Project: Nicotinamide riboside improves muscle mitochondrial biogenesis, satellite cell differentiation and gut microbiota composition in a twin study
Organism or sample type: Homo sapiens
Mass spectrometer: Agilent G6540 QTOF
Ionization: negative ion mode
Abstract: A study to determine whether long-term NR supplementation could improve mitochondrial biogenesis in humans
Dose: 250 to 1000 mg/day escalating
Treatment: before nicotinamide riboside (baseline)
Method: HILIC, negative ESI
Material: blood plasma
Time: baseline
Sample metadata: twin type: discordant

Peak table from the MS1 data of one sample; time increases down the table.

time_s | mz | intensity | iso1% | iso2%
211 | 314.990 | 1.2e3 | - | -
211 | 432.996 | 1.2e3 | - | -
211 | 632.998 | 1.1e3 | - | -
211 | 620.999 | 1.0e3 | - | -
211 | 442.994 | 9.2e2 | - | -
211 | 292.989 | 9.0e2 | - | -
211 | 835.006 | 8.0e2 | - | -
211 | 476.995 | 1.2e3 | - | -
211 | 597.001 | 1.1e3 | - | -
211 | 302.991 | 1.0e3 | - | -
212 | 318.988 | 1.2e3 | - | -
212 | 501.000 | 1.1e3 | - | -
213 | 559.001 | 1.0e3 | - | -
213 | 508.993 | 9.4e2 | - | -
213 | 821.009 | 9.2e2 | - | -
213 | 673.000 | 8.2e2 | - | -
213 | 322.995 | 1.0e3 | - | -
213 | 426.994 | 8.4e2 | - | -
213 | 461.001 | 8.4e2 | - | -
214 | 783.001 | 8.1e2 | - | -
215 | 423.004 | 1.1e3 | - | -
215 | 330.997 | 8.9e2 | - | -
215 | 765.002 | 8.3e2 | - | -
215 | 498.997 | 1.1e3 | - | -
215 | 480.994 | 9.4e2 | - | -
215 | 583.001 | 9.3e2 | - | -
216 | 500.992 | 1.1e3 | - | -
216 | 360.995 | 1.1e3 | - | -
216 | 527.009 | 9.0e2 | - | -
216 | 394.994 | 1.1e3 | - | -
216 | 721.002 | 1.0e3 | 37 | -
216 | 298.995 | 9.5e2 | - | -
216 | 404.998 | 9.1e2 | - | -
216 | 573.001 | 8.6e2 | - | -
216 | 739.003 | 8.5e2 | - | -
216 | 615.007 | 8.5e2 | - | -
217 | 344.990 | 1.1e3 | - | -
217 | 352.994 | 8.7e2 | - | -
217 | 695.003 | 8.2e2 | - | -
218 | 504.998 | 1.2e3 | - | -
218 | 540.996 | 1.2e3 | - | -
218 | 556.997 | 1.1e3 | - | -
218 | 613.004 | 1.1e3 | - | -
218 | 707.005 | 9.7e2 | - | -
218 | 462.997 | 9.0e2 | - | -
218 | 187.038 | 8.5e2 | - | -
218 | 394.987 | 8.4e2 | - | -
218 | 636.998 | 8.1e2 | - | -
218 | 727.002 | 8.0e2 | - | -
218 | 490.998 | 1.2e3 | - | -
218 | 807.006 | 8.5e2 | - | -
218 | 749.004 | 8.4e2 | - | -
219 | 396.993 | 1.3e3 | - | -
219 | 831.006 | 8.8e2 | - | -
219 | 732.998 | 8.1e2 | - | -
219 | 416.997 | 1.1e3 | - | -
219 | 284.994 | 1.0e3 | - | -
219 | 468.998 | 1.0e3 | - | -
219 | 366.997 | 9.9e2 | - | -
219 | 519.001 | 9.3e2 | - | -
219 | 534.995 | 9.3e2 | - | -
219 | 709.006 | 8.0e2 | - | -
220 | 522.997 | 1.2e3 | - | -
220 | 587.003 | 1.1e3 | - | -
220 | 436.993 | 1.1e3 | - | -
220 | 368.989 | 1.1e3 | - | -
220 | 460.996 | 1.1e3 | - | -
220 | 665.001 | 1.0e3 | - | -
220 | 306.995 | 1.0e3 | - | -
220 | 450.992 | 1.0e3 | - | -
220 | 426.988 | 8.8e2 | - | -
220 | 236.980 | 8.5e2 | - | -
221 | 572.995 | 1.2e3 | - | -
221 | 520.996 | 1.2e3 | - | -
221 | 502.996 | 1.1e3 | - | -
221 | 579.000 | 1.0e3 | - | -
221 | 755.007 | 9.0e2 | - | -
221 | 725.004 | 8.2e2 | - | -
221 | 384.994 | 1.1e3 | - | -
221 | 567.001 | 1.1e3 | - | -
221 | 338.993 | 9.6e2 | - | -
221 | 274.993 | 9.1e2 | - | -
222 | 386.991 | 1.2e3 | - | -
222 | 537.000 | 1.2e3 | - | -
222 | 506.993 | 1.1e3 | - | -
222 | 274.996 | 1.0e3 | - | -
222 | 624.996 | 9.7e2 | - | -
222 | 561.001 | 9.6e2 | - | -
222 | 364.998 | 9.6e2 | - | -
222 | 455.001 | 9.5e2 | - | -
222 | 518.995 | 9.1e2 | - | -
222 | 660.997 | 8.7e2 | - | -
222 | 388.991 | 8.6e2 | - | -
222 | 693.002 | 8.4e2 | - | -
222 | 266.989 | 8.3e2 | - | -
222 | 602.998 | 9.6e2 | - | -
222 | 430.996 | 9.6e2 | - | -
222 | 302.987 | 9.3e2 | - | -
222 | 388.998 | 8.8e2 | - | -
222 | 399.002 | 8.7e2 | - | -
